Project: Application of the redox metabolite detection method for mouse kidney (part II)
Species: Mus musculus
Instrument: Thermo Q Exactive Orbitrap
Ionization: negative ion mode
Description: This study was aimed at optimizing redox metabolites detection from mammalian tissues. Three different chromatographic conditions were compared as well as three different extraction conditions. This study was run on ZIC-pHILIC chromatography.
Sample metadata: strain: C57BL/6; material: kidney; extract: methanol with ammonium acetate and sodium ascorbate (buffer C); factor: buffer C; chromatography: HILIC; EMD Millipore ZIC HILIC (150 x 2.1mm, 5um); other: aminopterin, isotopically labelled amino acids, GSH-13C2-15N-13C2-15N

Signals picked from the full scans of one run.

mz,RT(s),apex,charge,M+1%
693.267,541,2.9e5,-,-
526.119,541,2.9e5,-,-
538.082,541,2.8e5,-,-
579.124,541,2.8e5,-,-
365.037,543,6.6e5,-,-
296.025,543,4.5e5,-,-
281.249,543,3.9e5,-,-
227.115,543,3.8e5,-,-
638.216,544,6.4e5,1,17
559.143,544,4.2e5,-,-
575.146,544,1.3e5,-,-
419.044,544,8.6e4,-,-
521.080,545,1.2e5,-,-
853.194,546,7.7e5,-,-
349.042,546,7.3e5,-,-
605.164,546,5.5e5,-,-
402.165,546,3.8e5,-,-
384.109,546,3.6e5,-,-
349.063,546,2.8e5,-,-
304.071,547,4.1e5,-,-
346.039,547,6.1e5,-,-
316.035,547,5.3e5,-,-
346.084,547,4.5e5,-,-
361.047,547,4.3e5,-,-
544.070,548,4.1e5,-,-
632.145,548,1.2e5,-,-
474.069,548,8.0e4,-,-
389.014,548,7.8e4,-,-
251.026,549,3.8e5,-,-
368.038,549,3.7e5,1,15
501.047,550,4.9e5,-,-
624.068,550,4.5e5,1,8
493.053,550,4.4e5,-,-
683.165,550,2.9e5,-,-
393.048,552,4.5e5,-,-
530.071,552,2.3e5,-,-
550.069,553,2.9e5,-,-
299.032,553,2.3e5,-,-
311.169,553,2.3e5,-,-
310.024,553,2.2e5,-,-
175.051,554,7.7e5,-,-
175.001,554,6.6e5,-,-
199.170,554,4.7e5,-,-
131.035,554,3.1e5,-,-
425.088,554,2.4e5,-,-
425.054,554,2.2e5,-,-
297.047,554,2.1e5,-,-
278.999,556,3.8e5,-,-
500.054,556,2.2e5,-,-
269.523,556,2.0e5,-,-
391.033,556,1.9e5,-,-
460.080,556,1.6e5,-,-
242.997,556,1.5e5,-,-
300.120,556,1.5e5,-,-
305.136,557,8.6e4,-,-
91.022,557,7.7e5,-,-
254.034,557,2.4e5,-,-
665.071,557,2.0e5,-,-
394.063,557,1.9e5,-,-
408.012,557,1.8e5,-,-
521.034,557,1.5e5,-,-
256.236,557,1.1e5,-,-
273.000,557,1.1e5,-,-
245.087,557,1.1e5,-,-
374.070,558,2.9e5,1,6
135.971,559,4.6e5,-,-
175.002,559,2.3e5,-,-
124.014,559,2.0e5,-,-
73.681,559,1.7e5,-,-
418.093,559,1.7e5,-,-
226.049,559,1.5e5,-,-
346.561,559,1.4e5,-,-
662.606,559,1.3e5,-,-
239.060,559,1.2e5,-,-
698.086,559,1.1e5,-,-
333.061,559,9.1e4,-,-
73.570,560,7.0e5,-,-
121.041,560,4.8e5,-,-
73.568,560,4.5e5,-,-
164.000,560,3.9e5,-,-
174.963,560,3.4e5,-,-
167.044,560,2.9e5,-,-
96.977,560,2.8e5,-,-
378.073,560,2.7e5,-,-
154.062,560,2.6e5,-,-
265.083,560,1.5e5,-,-
292.059,560,1.4e5,-,-
73.680,560,1.3e5,-,-
253.217,560,1.3e5,-,-
387.068,560,1.2e5,-,-
305.052,560,1.1e5,-,-
477.096,560,1.1e5,-,-
370.060,560,8.1e4,-,-
269.249,560,8.0e4,-,-
476.094,561,1.9e5,-,-
665.111,561,1.8e5,1,13
175.040,562,2.4e5,-,-
684.088,562,2.1e5,1,19
337.078,562,2.0e5,-,-
278.002,562,1.1e5,-,-
